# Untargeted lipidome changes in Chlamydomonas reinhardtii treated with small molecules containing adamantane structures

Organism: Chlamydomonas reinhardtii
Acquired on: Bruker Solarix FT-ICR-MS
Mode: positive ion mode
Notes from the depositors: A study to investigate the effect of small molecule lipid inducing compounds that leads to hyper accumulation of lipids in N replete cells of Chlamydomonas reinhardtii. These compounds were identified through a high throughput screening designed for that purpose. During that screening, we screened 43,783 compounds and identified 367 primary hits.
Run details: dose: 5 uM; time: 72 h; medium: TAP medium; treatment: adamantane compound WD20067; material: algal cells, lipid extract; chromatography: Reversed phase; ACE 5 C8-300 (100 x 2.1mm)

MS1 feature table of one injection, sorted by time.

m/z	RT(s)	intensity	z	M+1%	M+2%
1927.890	1138	4.5e6	-	-	-
1923.755	1138	3.0e6	-	-	-
648.737	1140	2.6e6	-	-	-
1932.047	1142	5.3e6	-	-	-
1927.876	1144	4.3e6	-	-	-
1944.602	1144	2.9e6	-	-	-
649.025	1147	2.7e6	-	-	-
648.947	1149	2.3e6	-	-	-
1936.225	1149	5.8e6	-	-	-
1927.899	1149	4.3e6	-	-	-
1940.415	1150	4.5e6	-	-	-
1944.623	1150	2.8e6	-	-	-
648.450	1153	2.0e6	-	-	-
1927.866	1154	4.2e6	-	-	-
1923.731	1155	2.9e6	-	-	-
585.400	1155	2.2e6	1	50	-
648.838	1157	1.9e6	-	-	-
1923.771	1159	3.0e6	-	-	-
585.383	1159	1.9e6	-	-	-
776.481	1161	6.3e6	-	-	-
1932.062	1161	5.4e6	-	-	-
388.233	1161	1.9e6	-	-	-
776.395	1162	3.4e6	1	49	19
601.373	1164	2.2e6	-	-	-
601.344	1164	1.9e6	-	-	-
776.447	1165	3.9e6	1	45	-
1944.629	1165	3.0e6	-	-	-
601.394	1165	2.9e6	1	50	-
735.420	1165	2.8e6	-	-	-
1940.422	1165	4.8e6	-	-	-
1927.907	1165	4.2e6	-	-	-
734.382	1166	5.2e6	1	43	17
734.416	1167	6.4e6	-	-	-
734.339	1167	4.1e6	1	41	-
734.440	1167	4.0e6	1	41	13
777.485	1167	2.8e6	-	-	-
367.201	1167	2.4e6	-	-	-
648.789	1168	2.1e6	-	-	-
649.260	1168	1.8e6	-	-	-
649.331	1169	2.3e6	-	-	-
1940.389	1172	4.8e6	-	-	-
1927.878	1172	4.2e6	-	-	-
648.737	1174	2.1e6	-	-	-
648.764	1175	2.6e6	-	-	-
1944.601	1179	2.9e6	-	-	-
648.260	1181	2.1e6	-	-	-
1923.738	1182	3.0e6	-	-	-
648.320	1183	1.8e6	-	-	-
1932.030	1183	5.4e6	-	-	-
649.254	1183	1.9e6	-	-	-
648.772	1189	1.9e6	-	-	-
1923.710	1193	3.0e6	-	-	-
648.792	1194	2.3e6	-	-	-
648.835	1199	2.4e6	-	-	-
628.444	1204	3.0e6	-	-	-
740.485	1204	2.2e6	1	56	-
740.451	1207	1.9e6	1	49	-
628.421	1208	2.6e6	1	44	-
628.439	1208	2.6e6	-	-	-
648.827	1208	2.1e6	2	51	-
778.410	1210	2.4e6	1	46	-
1936.180	1210	6.0e6	-	-	-
778.462	1211	3.0e6	1	44	-
648.768	1212	2.3e6	-	-	-
778.496	1213	4.1e6	1	52	-
1927.881	1214	4.2e6	-	-	-
1940.370	1215	4.9e6	-	-	-
1927.855	1215	4.4e6	-	-	-
1944.610	1216	2.9e6	-	-	-
552.401	1216	2.5e6	-	-	-
551.356	1217	2.5e6	-	-	-
551.383	1218	3.6e6	1	53	15
551.414	1218	2.1e6	-	-	-
569.405	1218	2.1e6	1	45	-
1944.580	1220	3.1e6	-	-	-
1923.711	1220	3.1e6	-	-	-
1932.009	1221	5.4e6	-	-	-
551.398	1221	4.3e6	-	-	-
648.951	1223	2.3e6	-	-	-
1940.431	1227	4.7e6	-	-	-
1927.910	1228	4.3e6	-	-	-
1923.772	1228	3.0e6	-	-	-
649.430	1228	2.1e6	-	-	-
1936.239	1229	5.8e6	-	-	-
1923.725	1231	2.9e6	-	-	-
648.932	1233	2.0e6	-	-	-
649.400	1234	2.1e6	-	-	-
648.963	1236	2.1e6	-	-	-
760.421	1239	4.6e6	1	50	-
765.409	1239	2.0e6	1	47	-
380.219	1240	1.8e6	2	55	-
760.455	1240	5.6e6	1	58	-
760.370	1240	3.6e6	1	51	-
462.238	1242	6.2e6	2	50	-
462.263	1242	2.1e6	2	58	-
926.477	1243	3.9e6	-	-	-
926.443	1243	2.0e6	-	-	-
1669.939	1245	2.3e6	-	-	-
926.512	1246	4.0e6	1	36	-
1927.912	1248	4.3e6	-	-	-
648.686	1248	2.2e6	-	-	-
678.434	1250	2.7e6	-	-	-
768.396	1250	1.8e6	1	56	-
767.428	1252	5.4e6	-	-	-
649.124	1254	2.5e6	-	-	-
649.595	1254	2.1e6	-	-	-
648.655	1254	2.1e6	-	-	-
381.219	1256	2.2e6	-	-	-
767.452	1256	6.1e6	1	42	-
767.407	1256	5.9e6	1	51	-
767.338	1256	4.4e6	1	49	-
763.331	1256	3.5e6	-	-	-
190.622	1257	3.0e6	-	-	-
383.704	1257	2.0e6	2	49	-
583.396	1258	4.8e6	1	42	-
1511.633	1258	3.1e6	-	-	-
765.461	1258	2.8e6	-	-	-
790.504	1258	2.1e6	-	-	-
1513.645	1258	1.9e6	-	-	-
736.481	1259	2.7e6	-	-	-
804.421	1259	2.3e6	1	50	-
1513.446	1259	2.0e6	3	292	-
381.271	1260	7.1e6	1	6	-
1940.429	1260	4.7e6	-	-	-
463.275	1260	4.4e6	-	-	-
381.214	1260	4.1e6	-	-	-
1511.435	1260	3.7e6	3	332	-
1514.798	1260	2.5e6	-	-	-
1512.640	1261	2.9e6	-	-	-
381.722	1261	1.8e6	-	-	-
254.503	1262	4.2e6	-	-	-
254.164	1262	3.2e6	-	-	-
583.360	1262	3.0e6	1	44	-
1835.017	1262	2.7e6	1	114	66
1480.911	1262	2.5e6	1	79	48
308.842	1262	2.2e6	3	53	-
1671.249	1262	1.9e6	1	81	-
1670.437	1262	9.0e6	1	100	56
463.265	1262	7.1e6	2	53	-
803.397	1262	6.6e6	1	50	14
926.329	1262	6.4e6	1	55	19
463.285	1262	4.8e6	2	55	-
584.431	1262	4.2e6	1	32	-
254.194	1262	3.8e6	-	-	-
835.382	1262	3.7e6	2	97	-
381.772	1262	3.4e6	-	-	-
463.328	1262	2.3e6	2	57	-
308.857	1262	2.0e6	3	55	-
753.701	1263	2.1e6	1	58	-
835.446	1263	1.9e6	-	-	-
1509.097	1264	8.2e6	-	-	-
502.427	1264	5.6e6	3	97	-
583.387	1264	4.2e6	1	47	-
1944.637	1264	2.9e6	-	-	-
402.238	1264	2.2e6	-	-	-
831.426	1264	2.1e6	1	35	-
2333.903	1264	1.9e6	1	160	-
926.313	1264	6.4e6	1	55	16
1936.234	1264	6.1e6	-	-	-
1932.066	1264	5.5e6	-	-	-
2335.372	1264	2.6e6	-	-	-
1962.679	1264	2.5e6	-	-	-
308.850	1264	1.9e6	3	59	-
765.511	1265	9.2e6	-	-	-
754.468	1265	8.7e6	1	35	18
754.533	1265	6.8e6	1	40	16
152.504	1265	6.2e6	-	-	-
831.567	1265	4.4e6	-	-	-
401.751	1265	3.3e6	-	-	-
762.166	1265	3.1e6	-	-	-
254.530	1265	2.2e6	-	-	-
502.376	1265	2.1e6	3	78	-
190.617	1265	2.1e6	-	-	-
835.946	1265	1.8e6	2	67	-
190.623	1266	8.7e6	2	15	-
401.736	1266	4.7e6	-	-	-
1963.169	1266	2.2e6	-	-	-
584.417	1266	5.8e6	1	30	-
254.512	1266	4.2e6	-	-	-
2255.166	1266	3.8e6	-	-	-
762.778	1266	2.0e6	-	-	-
649.187	1266	1.8e6	-	-	-
804.454	1267	8.6e6	-	-	-
754.511	1267	5.8e6	1	44	15
763.205	1267	2.7e6	1	36	-
830.563	1268	8.3e6	-	-	-
762.807	1268	2.1e6	-	-	-
804.341	1268	1.9e6	-	-	-
190.876	1268	7.5e6	-	-	-
190.873	1268	6.7e6	-	-	-
381.775	1268	6.3e6	-	-	-
762.688	1268	5.8e6	-	-	-
1927.948	1268	4.2e6	-	-	-
762.723	1268	3.1e6	-	-	-
762.763	1268	2.7e6	-	-	-
830.362	1268	2.6e6	1	52	-
762.819	1268	2.3e6	-	-	-
382.730	1268	2.1e6	-	-	-
762.236	1269	8.9e6	-	-	-
762.748	1269	3.5e6	-	-	-
